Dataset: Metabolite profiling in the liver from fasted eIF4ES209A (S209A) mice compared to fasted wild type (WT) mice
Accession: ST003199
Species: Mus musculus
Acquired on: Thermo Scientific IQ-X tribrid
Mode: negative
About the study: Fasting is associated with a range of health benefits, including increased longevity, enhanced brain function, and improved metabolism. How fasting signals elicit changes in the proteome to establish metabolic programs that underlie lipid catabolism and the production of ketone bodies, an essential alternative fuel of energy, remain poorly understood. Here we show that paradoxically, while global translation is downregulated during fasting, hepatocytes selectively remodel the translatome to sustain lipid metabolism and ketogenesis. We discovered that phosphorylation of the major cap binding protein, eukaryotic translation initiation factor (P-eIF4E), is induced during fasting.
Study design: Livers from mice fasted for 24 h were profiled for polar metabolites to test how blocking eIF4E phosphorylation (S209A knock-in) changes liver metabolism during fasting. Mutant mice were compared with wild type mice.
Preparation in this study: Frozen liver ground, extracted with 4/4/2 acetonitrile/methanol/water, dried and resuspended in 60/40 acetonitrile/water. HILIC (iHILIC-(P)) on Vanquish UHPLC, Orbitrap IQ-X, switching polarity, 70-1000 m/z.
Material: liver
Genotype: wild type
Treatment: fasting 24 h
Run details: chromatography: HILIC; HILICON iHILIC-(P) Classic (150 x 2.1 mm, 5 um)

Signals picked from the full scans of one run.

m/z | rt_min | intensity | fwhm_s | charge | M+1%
260.089 | 5.79 | 2.5e4 | 8 | - | -
210.932 | 5.79 | 2.2e4 | 8 | - | -
72.993 | 5.79 | 2.1e4 | 61 | - | -
171.007 | 5.79 | 2.1e4 | 9 | - | -
305.046 | 5.79 | 2.0e4 | 20 | - | -
224.981 | 5.79 | 1.9e4 | 14 | - | -
327.182 | 5.79 | 1.8e4 | 26 | - | -
172.062 | 5.79 | 1.8e4 | 9 | - | -
251.077 | 5.79 | 1.7e4 | 9 | - | -
153.092 | 5.79 | 1.7e4 | 6 | - | -
171.078 | 5.79 | 1.5e4 | 20 | - | -
139.007 | 5.79 | 1.4e4 | 15 | - | -
299.100 | 5.79 | 1.4e4 | 11 | - | -
152.023 | 5.79 | 1.3e4 | 11 | - | -
256.066 | 5.79 | 1.2e4 | 21 | - | -
211.084 | 5.79 | 1.2e4 | 6 | - | -
116.072 | 5.81 | 1.8e5 | 5 | - | -
259.130 | 5.81 | 1.5e5 | 9 | 1 | 12
463.151 | 5.81 | 7.1e4 | 9 | 1 | 20
201.054 | 5.81 | 4.4e4 | 8 | - | -
118.051 | 5.81 | 3.8e4 | 9 | - | -
222.098 | 5.81 | 3.7e4 | 8 | - | -
272.994 | 5.81 | 3.6e4 | 6 | - | -
229.072 | 5.81 | 3.5e4 | 18 | - | -
417.180 | 5.81 | 3.1e4 | 18 | - | -
116.983 | 5.81 | 2.5e4 | 17 | - | -
110.899 | 5.81 | 2.3e4 | 15 | - | -
211.039 | 5.81 | 2.2e4 | 9 | - | -
160.025 | 5.81 | 2.2e4 | 8 | - | -
247.014 | 5.81 | 2.1e4 | 8 | - | -
130.015 | 5.81 | 2.1e4 | 9 | - | -
152.048 | 5.81 | 1.9e4 | 6 | - | -
309.171 | 5.81 | 1.8e4 | 18 | - | -
114.031 | 5.81 | 1.7e4 | 6 | - | -
222.044 | 5.81 | 1.6e4 | 11 | - | -
577.689 | 5.81 | 1.6e4 | 17 | 2 | 60
227.104 | 5.81 | 1.5e4 | 8 | - | -
154.062 | 5.81 | 1.4e4 | 12 | - | -
217.030 | 5.81 | 1.4e4 | 17 | - | -
203.051 | 5.81 | 1.4e4 | 6 | - | -
363.130 | 5.81 | 1.3e4 | 15 | - | -
233.078 | 5.81 | 1.3e4 | 8 | - | -
186.077 | 5.81 | 1.3e4 | 15 | - | -
304.016 | 5.81 | 1.3e4 | 23 | - | -
306.051 | 5.81 | 1.2e4 | 6 | - | -
132.030 | 5.84 | 1.8e5 | 6 | - | -
274.130 | 5.84 | 1.3e5 | 8 | 1 | 14
114.020 | 5.84 | 9.7e4 | 8 | - | -
112.988 | 5.84 | 6.2e4 | 23 | - | -
270.065 | 5.84 | 4.8e4 | 8 | - | -
190.036 | 5.84 | 3.8e4 | 15 | - | -
88.004 | 5.84 | 3.3e4 | 17 | - | -
185.022 | 5.84 | 2.7e4 | 15 | - | -
162.042 | 5.84 | 2.6e4 | 9 | - | -
273.109 | 5.84 | 2.5e4 | 8 | - | -
645.275 | 5.84 | 2.0e4 | 9 | 2 | 59
99.926 | 5.84 | 1.4e4 | 12 | - | -
204.051 | 5.86 | 1.2e5 | 6 | - | -
302.066 | 5.86 | 8.0e4 | 14 | 1 | 11
226.012 | 5.86 | 6.0e4 | 21 | 1 | 16
192.088 | 5.86 | 5.4e4 | 8 | - | -
308.099 | 5.86 | 3.8e4 | 8 | - | -
192.023 | 5.86 | 3.7e4 | 49 | 1 | 21
295.104 | 5.86 | 2.5e4 | 8 | - | -
82.961 | 5.86 | 2.5e4 | 8 | - | -
512.269 | 5.86 | 2.4e4 | 18 | - | -
112.972 | 5.86 | 2.4e4 | 6 | - | -
178.037 | 5.86 | 2.2e4 | 9 | - | -
144.030 | 5.86 | 1.9e4 | 20 | - | -
201.077 | 5.86 | 1.8e4 | 15 | - | -
227.010 | 5.86 | 1.7e4 | 21 | - | -
515.288 | 5.86 | 1.7e4 | 35 | - | -
185.082 | 5.86 | 1.6e4 | 46 | - | -
530.302 | 5.86 | 1.5e4 | 17 | - | -
322.064 | 5.86 | 1.5e4 | 8 | - | -
332.066 | 5.86 | 1.5e4 | 6 | - | -
216.087 | 5.86 | 1.5e4 | 23 | - | -
217.072 | 5.86 | 1.4e4 | 9 | - | -
217.083 | 5.86 | 1.4e4 | 15 | - | -
136.892 | 5.89 | 1.7e5 | 27 | - | -
278.088 | 5.89 | 1.5e5 | 6 | - | -
351.141 | 5.89 | 1.0e5 | 8 | 1 | 13
252.066 | 5.89 | 7.5e4 | 11 | - | -
135.895 | 5.89 | 5.6e4 | 27 | - | -
349.151 | 5.89 | 4.4e4 | 9 | - | -
161.009 | 5.89 | 4.1e4 | 23 | - | -
287.125 | 5.89 | 3.3e4 | 8 | - | -
132.900 | 5.89 | 2.3e4 | 27 | - | -
227.002 | 5.89 | 2.3e4 | 23 | - | -
157.087 | 5.89 | 1.9e4 | 9 | - | -
245.007 | 5.89 | 1.3e4 | 20 | - | -
261.055 | 5.89 | 1.3e4 | 21 | - | -
116.075 | 5.92 | 1.1e5 | 8 | - | -
267.109 | 5.92 | 1.0e5 | 8 | 1 | 9
116.074 | 5.92 | 9.2e4 | 6 | - | -
116.076 | 5.92 | 5.3e4 | 8 | - | -
288.091 | 5.92 | 2.8e4 | 6 | - | -
351.074 | 5.92 | 2.4e4 | 6 | - | -
392.114 | 5.92 | 2.4e4 | 8 | - | -
137.892 | 5.92 | 2.0e4 | 26 | - | -
343.079 | 5.92 | 1.9e4 | 8 | - | -
303.085 | 5.92 | 1.9e4 | 6 | - | -
366.080 | 5.94 | 1.5e5 | 8 | 1 | 12
421.165 | 5.94 | 8.9e4 | 8 | - | -
362.103 | 5.94 | 2.7e4 | 17 | - | -
117.069 | 5.94 | 1.9e4 | 9 | - | -
182.536 | 5.94 | 1.5e4 | 6 | - | -
245.043 | 5.94 | 1.4e4 | 8 | - | -
128.072 | 5.97 | 1.7e5 | 8 | 1 | 5
325.095 | 5.97 | 1.0e5 | 8 | 1 | 12
292.167 | 5.97 | 3.0e4 | 11 | - | -
341.027 | 5.97 | 2.0e4 | 8 | - | -
162.060 | 5.97 | 1.6e4 | 8 | - | -
138.023 | 5.97 | 1.5e4 | 8 | - | -
139.034 | 5.97 | 1.4e4 | 8 | - | -
111.020 | 5.99 | 1.0e5 | 12 | - | -
287.052 | 5.99 | 7.4e4 | 9 | 1 | 12
324.099 | 5.99 | 2.4e4 | 6 | - | -
248.034 | 5.99 | 1.4e4 | 20 | - | -
274.112 | 6.02 | 8.6e4 | 9 | 1 | 18
567.144 | 6.02 | 7.6e4 | 6 | 1 | 24
376.119 | 6.02 | 6.1e4 | 9 | 1 | 16
152.996 | 6.02 | 3.5e4 | 8 | - | -
475.096 | 6.02 | 3.4e4 | 9 | 1 | 21
449.116 | 6.02 | 3.1e4 | 6 | - | -
245.114 | 6.02 | 2.6e4 | 11 | - | -
494.157 | 6.02 | 2.3e4 | 9 | - | -
357.068 | 6.02 | 2.1e4 | 8 | - | -
589.126 | 6.02 | 1.8e4 | 6 | - | -
264.109 | 6.02 | 1.6e4 | 14 | - | -
152.535 | 6.02 | 1.5e4 | 9 | - | -
850.166 | 6.04 | 7.2e4 | 11 | 1 | 34
424.579 | 6.04 | 6.6e4 | 11 | 2 | 38
215.093 | 6.04 | 5.4e4 | 17 | - | -
194.068 | 6.04 | 5.3e4 | 11 | - | -
424.061 | 6.04 | 4.4e4 | 8 | - | -
167.058 | 6.04 | 3.8e4 | 60 | - | -
305.050 | 6.04 | 2.7e4 | 8 | - | -
91.040 | 6.04 | 2.5e4 | 60 | - | -
141.980 | 6.04 | 2.4e4 | 9 | - | -
114.902 | 6.04 | 2.0e4 | 60 | - | -
369.104 | 6.04 | 1.7e4 | 8 | - | -
344.036 | 6.04 | 1.6e4 | 9 | - | -
270.101 | 6.04 | 1.3e4 | 39 | - | -
341.197 | 6.04 | 1.2e4 | 8 | - | -
223.798 | 6.04 | 1.2e4 | 19 | - | -
366.104 | 6.04 | 1.2e4 | 8 | - | -
514.285 | 6.07 | 6.4e4 | 23 | - | -
189.077 | 6.07 | 5.8e4 | 9 | - | -
332.172 | 6.07 | 5.4e4 | 9 | 1 | 17
288.182 | 6.07 | 1.6e4 | 8 | - | -
342.120 | 6.07 | 1.5e4 | 9 | - | -
818.555 | 6.07 | 1.5e4 | 8 | 1 | 32
132.067 | 6.07 | 1.3e4 | 9 | - | -
104.035 | 6.07 | 1.3e4 | 9 | - | -
276.128 | 6.10 | 4.8e4 | 9 | - | -
295.084 | 6.10 | 2.1e4 | 9 | - | -
153.042 | 6.10 | 1.8e4 | 9 | - | -
309.064 | 6.10 | 1.5e4 | 8 | - | -
75.009 | 6.12 | 1.4e5 | 9 | - | -
299.063 | 6.12 | 8.8e4 | 8 | 1 | 11
279.053 | 6.12 | 7.9e4 | 6 | - | -
327.057 | 6.12 | 7.2e4 | 8 | - | -
202.083 | 6.12 | 4.6e4 | 9 | - | -
274.130 | 6.12 | 3.6e4 | 9 | - | -
356.120 | 6.12 | 3.1e4 | 8 | - | -
191.056 | 6.12 | 2.4e4 | 9 | - | -
140.010 | 6.12 | 2.4e4 | 9 | - | -
146.926 | 6.12 | 2.1e4 | 57 | - | -
226.039 | 6.12 | 2.1e4 | 15 | - | -
241.094 | 6.12 | 2.0e4 | 14 | - | -
278.057 | 6.12 | 1.8e4 | 6 | - | -
290.088 | 6.12 | 1.6e4 | 12 | - | -
309.046 | 6.12 | 1.3e4 | 8 | - | -
115.059 | 6.15 | 2.2e5 | 9 | 1 | 3
123.902 | 6.15 | 1.4e5 | 37 | - | -
211.001 | 6.15 | 6.2e4 | 9 | - | -
142.051 | 6.15 | 3.4e4 | 38 | - | -
236.005 | 6.15 | 1.5e4 | 29 | - | -
216.088 | 6.15 | 1.5e4 | 9 | - | -
145.014 | 6.17 | 1.1e5 | 11 | 1 | 5
114.060 | 6.17 | 7.5e4 | 9 | 1 | 9
114.059 | 6.17 | 7.0e4 | 8 | 1 | 10
294.065 | 6.17 | 6.6e4 | 9 | 1 | 11
114.053 | 6.17 | 2.1e4 | 9 | - | -
87.045 | 6.20 | 1.2e5 | 12 | - | -
131.035 | 6.20 | 8.9e4 | 14 | 1 | 8
207.051 | 6.20 | 4.1e4 | 9 | - | -
114.061 | 6.20 | 3.1e4 | 9 | - | -
258.182 | 6.20 | 2.6e4 | 14 | - | -
318.061 | 6.20 | 1.6e4 | 9 | - | -
303.058 | 6.20 | 1.5e4 | 6 | - | -
93.001 | 6.22 | 1.1e5 | 41 | - | -
333.069 | 6.22 | 9.1e4 | 8 | - | -
168.078 | 6.22 | 8.3e4 | 8 | - | -
91.030 | 6.22 | 7.0e4 | 35 | - | -
121.041 | 6.22 | 7.0e4 | 46 | - | -
450.113 | 6.22 | 6.6e4 | 8 | - | -
74.025 | 6.22 | 6.5e4 | 39 | - | -
272.114 | 6.22 | 6.4e4 | 6 | 1 | 9
253.086 | 6.22 | 6.1e4 | 44 | 1 | 13
100.986 | 6.22 | 4.9e4 | 34 | - | -
254.015 | 6.22 | 4.8e4 | 28 | - | -
164.058 | 6.22 | 4.8e4 | 8 | - | -
149.046 | 6.22 | 4.7e4 | 9 | - | -
565.176 | 6.22 | 4.7e4 | 6 | - | -
203.092 | 6.22 | 4.5e4 | 6 | - | -
96.009 | 6.22 | 4.2e4 | 44 | - | -
114.936 | 6.22 | 4.1e4 | 36 | - | -
493.172 | 6.22 | 3.6e4 | 8 | - | -
304.066 | 6.22 | 3.6e4 | 8 | - | -
338.052 | 6.22 | 3.3e4 | 8 | - | -
168.050 | 6.22 | 3.3e4 | 58 | - | -
378.109 | 6.22 | 3.2e4 | 9 | - | -
286.189 | 6.22 | 3.2e4 | 15 | - | -
240.110 | 6.22 | 3.0e4 | 8 | - | -
161.057 | 6.22 | 2.9e4 | 8 | - | -
116.960 | 6.22 | 2.5e4 | 34 | - | -
216.015 | 6.22 | 2.5e4 | 34 | - | -
150.042 | 6.22 | 2.4e4 | 8 | - | -
337.108 | 6.22 | 2.2e4 | 9 | - | -
472.095 | 6.22 | 2.0e4 | 6 | - | -
112.052 | 6.22 | 2.0e4 | 61 | - | -
92.022 | 6.22 | 1.7e4 | 63 | - | -
238.095 | 6.22 | 1.6e4 | 8 | - | -
95.980 | 6.22 | 1.5e4 | 46 | - | -
235.170 | 6.22 | 1.4e4 | 58 | - | -
148.063 | 6.22 | 1.3e4 | 9 | - | -
96.977 | 6.22 | 1.3e4 | 35 | - | -
189.003 | 6.25 | 7.0e4 | 11 | - | -
168.018 | 6.25 | 6.2e4 | 9 | - | -
357.032 | 6.25 | 5.2e4 | 8 | - | -
144.067 | 6.25 | 4.2e4 | 11 | - | -
327.087 | 6.25 | 2.8e4 | 15 | - | -
582.191 | 6.25 | 2.4e4 | 8 | 1 | 24
266.946 | 6.25 | 2.1e4 | 9 | - | -
345.088 | 6.25 | 1.4e4 | 9 | - | -
182.032 | 6.27 | 8.0e4 | 11 | - | -
114.548 | 6.27 | 7.2e4 | 8 | - | -
183.016 | 6.27 | 4.6e4 | 17 | - | -
124.015 | 6.27 | 4.4e4 | 9 | - | -
167.013 | 6.27 | 3.1e4 | 6 | - | -
165.006 | 6.27 | 2.7e4 | 9 | - | -
139.026 | 6.27 | 2.6e4 | 11 | - | -
623.126 | 6.27 | 1.9e4 | 8 | - | -
166.013 | 6.30 | 1.2e5 | 11 | - | -
455.097 | 6.30 | 1.1e5 | 11 | 1 | 20
359.048 | 6.30 | 8.7e4 | 12 | 1 | 12
227.045 | 6.30 | 5.4e4 | 12 | 2 | 19
377.059 | 6.30 | 1.6e4 | 11 | - | -
381.152 | 6.30 | 1.5e4 | 9 | - | -
514.284 | 6.33 | 6.0e4 | 6 | - | -
185.013 | 6.33 | 5.6e4 | 9 | - | -
99.045 | 6.33 | 2.5e4 | 15 | - | -
342.120 | 6.33 | 2.3e4 | 11 | - | -
115.015 | 6.33 | 2.1e4 | 12 | - | -
283.079 | 6.33 | 1.6e4 | 15 | - | -
232.065 | 6.33 | 1.3e4 | 9 | - | -
341.147 | 6.33 | 1.3e4 | 11 | - | -
215.033 | 6.33 | 1.2e4 | 9 | - | -
417.572 | 6.35 | 4.5e4 | 9 | 2 | 30
391.155 | 6.35 | 4.5e4 | 8 | - | -
163.040 | 6.35 | 3.6e4 | 9 | - | -
202.049 | 6.35 | 2.9e4 | 8 | - | -
101.061 | 6.35 | 2.5e4 | 20 | - | -
93.035 | 6.35 | 2.5e4 | 58 | - | -
83.050 | 6.35 | 2.5e4 | 9 | - | -
159.005 | 6.35 | 2.3e4 | 11 | - | -
469.219 | 6.35 | 2.1e4 | 6 | - | -
359.098 | 6.35 | 2.0e4 | 9 | - | -
112.999 | 6.35 | 1.4e4 | 17 | - | -
228.088 | 6.38 | 2.2e5 | 9 | 1 | 10
164.562 | 6.38 | 1.3e5 | 8 | 2 | 16
143.556 | 6.38 | 7.1e4 | 8 | - | -
806.132 | 6.38 | 6.7e4 | 9 | 1 | 35
87.128 | 6.38 | 5.5e4 | 9 | - | -
170.997 | 6.38 | 4.5e4 | 12 | - | -
209.030 | 6.38 | 4.1e4 | 20 | - | -
836.150 | 6.38 | 3.9e4 | 9 | 1 | 28
87.130 | 6.38 | 3.9e4 | 9 | - | -
255.089 | 6.38 | 2.6e4 | 9 | - | -
233.030 | 6.38 | 2.1e4 | 19 | - | -
276.055 | 6.38 | 1.6e4 | 6 | - | -
271.057 | 6.38 | 1.6e4 | 14 | - | -
87.239 | 6.38 | 1.6e4 | 9 | - | -
366.134 | 6.38 | 1.4e4 | 8 | - | -
116.983 | 6.38 | 1.3e4 | 12 | - | -
213.077 | 6.38 | 1.3e4 | 12 | - | -
528.054 | 6.38 | 1.2e4 | 9 | - | -
348.087 | 6.40 | 2.0e5 | 8 | 1 | 13
305.045 | 6.40 | 1.9e5 | 12 | 1 | 11
437.087 | 6.40 | 1.1e5 | 9 | 1 | 20
187.109 | 6.40 | 7.0e4 | 9 | - | -
120.067 | 6.40 | 6.9e4 | 11 | - | -
368.125 | 6.40 | 6.3e4 | 8 | - | -
196.074 | 6.40 | 4.8e4 | 14 | - | -
369.104 | 6.40 | 4.3e4 | 9 | - | -
413.072 | 6.40 | 4.3e4 | 6 | - | -
586.096 | 6.40 | 3.8e4 | 8 | 1 | 24
179.019 | 6.40 | 3.2e4 | 8 | - | -
152.535 | 6.40 | 3.0e4 | 9 | - | -
196.040 | 6.40 | 3.0e4 | 8 | - | -
252.055 | 6.40 | 2.3e4 | 9 | - | -
346.056 | 6.40 | 2.2e4 | 14 | - | -
171.006 | 6.40 | 1.8e4 | 8 | - | -
97.004 | 6.43 | 1.1e5 | 9 | - | -
114.031 | 6.43 | 1.0e5 | 9 | - | -
116.929 | 6.43 | 3.1e4 | 34 | - | -
140.010 | 6.43 | 2.4e4 | 11 | - | -
337.063 | 6.43 | 2.1e4 | 6 | - | -
158.034 | 6.43 | 2.0e4 | 9 | - | -
152.996 | 6.43 | 1.8e4 | 8 | - | -
185.032 | 6.43 | 1.6e4 | 8 | - | -
205.160 | 6.43 | 1.3e4 | 47 | - | -
179.056 | 6.46 | 1.7e5 | 9 | - | -
245.114 | 6.46 | 1.3e5 | 8 | 1 | 9
545.167 | 6.46 | 3.5e4 | 9 | 1 | 28
945.255 | 6.46 | 3.4e4 | 6 | 1 | 43
232.094 | 6.46 | 3.4e4 | 9 | - | -
238.093 | 6.46 | 3.2e4 | 9 | - | -
111.082 | 6.46 | 1.4e4 | 6 | - | -
259.130 | 6.46 | 1.3e4 | 6 | - | -
256.050 | 6.48 | 2.2e5 | 17 | 1 | 9
116.035 | 6.48 | 1.2e5 | 12 | - | -
191.067 | 6.48 | 1.0e5 | 6 | - | -
318.142 | 6.48 | 6.7e4 | 6 | - | -
305.081 | 6.48 | 5.6e4 | 8 | - | -
142.999 | 6.48 | 5.6e4 | 6 | - | -
159.078 | 6.48 | 5.1e4 | 9 | - | -
187.061 | 6.48 | 3.0e4 | 11 | - | -
86.037 | 6.48 | 2.8e4 | 8 | - | -
341.172 | 6.48 | 2.1e4 | 9 | - | -
272.054 | 6.48 | 1.6e4 | 8 | - | -
101.028 | 6.48 | 1.3e4 | 9 | - | -
378.134 | 6.48 | 1.2e4 | 6 | - | -
131.046 | 6.51 | 6.2e4 | 11 | - | -
640.352 | 6.51 | 3.7e4 | 6 | - | -
198.072 | 6.51 | 1.4e4 | 9 | - | -
160.098 | 6.53 | 2.0e5 | 9 | 1 | 7
83.014 | 6.53 | 1.5e5 | 11 | 1 | 4
544.309 | 6.53 | 6.2e4 | 6 | - | -
178.108 | 6.53 | 4.8e4 | 6 | - | -
220.119 | 6.53 | 4.8e4 | 11 | - | -
225.038 | 6.53 | 3.6e4 | 6 | - | -
141.017 | 6.53 | 3.5e4 | 9 | - | -
206.103 | 6.53 | 3.2e4 | 8 | - | -
327.160 | 6.53 | 3.0e4 | 9 | - | -
584.340 | 6.53 | 2.8e4 | 6 | - | -
101.026 | 6.53 | 2.0e4 | 11 | - | -
164.039 | 6.53 | 1.9e4 | 9 | - | -
204.088 | 6.53 | 1.8e4 | 9 | - | -
101.028 | 6.53 | 1.6e4 | 12 | - | -
91.022 | 6.56 | 1.9e5 | 9 | - | -
678.366 | 6.56 | 2.1e4 | 6 | - | -
552.215 | 6.58 | 1.7e5 | 7 | 1 | 21
356.156 | 6.58 | 6.4e4 | 6 | - | -
125.001 | 6.58 | 5.2e4 | 9 | - | -
326.139 | 6.58 | 2.9e4 | 6 | - | -
421.140 | 6.58 | 1.5e4 | 9 | - | -
75.009 | 6.61 | 2.2e5 | 7 | - | -
123.902 | 6.61 | 1.5e5 | 10 | - | -
413.091 | 6.61 | 1.3e5 | 9 | 1 | 14
217.033 | 6.61 | 1.0e5 | 9 | 1 | 8
332.171 | 6.61 | 5.7e4 | 7 | 1 | 17
171.066 | 6.61 | 5.6e4 | 18 | - | -
74.991 | 6.61 | 5.3e4 | 9 | - | -
159.030 | 6.61 | 5.0e4 | 9 | - | -
78.959 | 6.61 | 4.9e4 | 9 | - | -
76.970 | 6.61 | 4.5e4 | 20 | - | -
189.077 | 6.61 | 4.2e4 | 7 | - | -
361.092 | 6.61 | 3.5e4 | 6 | - | -
114.936 | 6.61 | 3.2e4 | 6 | - | -
212.075 | 6.61 | 2.7e4 | 60 | - | -
141.019 | 6.61 | 2.4e4 | 9 | - | -
84.009 | 6.61 | 2.1e4 | 9 | - | -
277.104 | 6.61 | 2.0e4 | 7 | - | -
194.333 | 6.61 | 1.7e4 | 10 | - | -
233.007 | 6.61 | 1.7e4 | 12 | - | -
195.772 | 6.61 | 1.6e4 | 12 | - | -
95.025 | 6.61 | 1.6e4 | 60 | - | -
211.084 | 6.61 | 1.5e4 | 10 | - | -
122.025 | 6.61 | 1.4e4 | 23 | - | -
115.015 | 6.63 | 1.2e5 | 9 | - | -
91.030 | 6.63 | 7.9e4 | 15 | - | -
158.021 | 6.63 | 5.4e4 | 10 | - | -
406.139 | 6.63 | 4.6e4 | 7 | - | -
397.085 | 6.63 | 3.5e4 | 9 | - | -
272.096 | 6.63 | 3.0e4 | 7 | - | -
201.026 | 6.63 | 2.6e4 | 10 | - | -
125.036 | 6.63 | 2.6e4 | 20 | - | -
158.118 | 6.63 | 2.5e4 | 7 | - | -
429.065 | 6.63 | 2.4e4 | 9 | - | -
203.092 | 6.63 | 2.0e4 | 9 | - | -
550.235 | 6.63 | 1.9e4 | 6 | - | -
383.074 | 6.63 | 1.5e4 | 6 | - | -
433.065 | 6.65 | 1.3e4 | 10 | - | -
399.095 | 6.68 | 1.9e5 | 13 | 1 | 15
378.152 | 6.68 | 1.1e5 | 9 | 1 | 16
131.035 | 6.68 | 9.3e4 | 9 | 1 | 6
398.099 | 6.68 | 5.1e4 | 13 | - | -
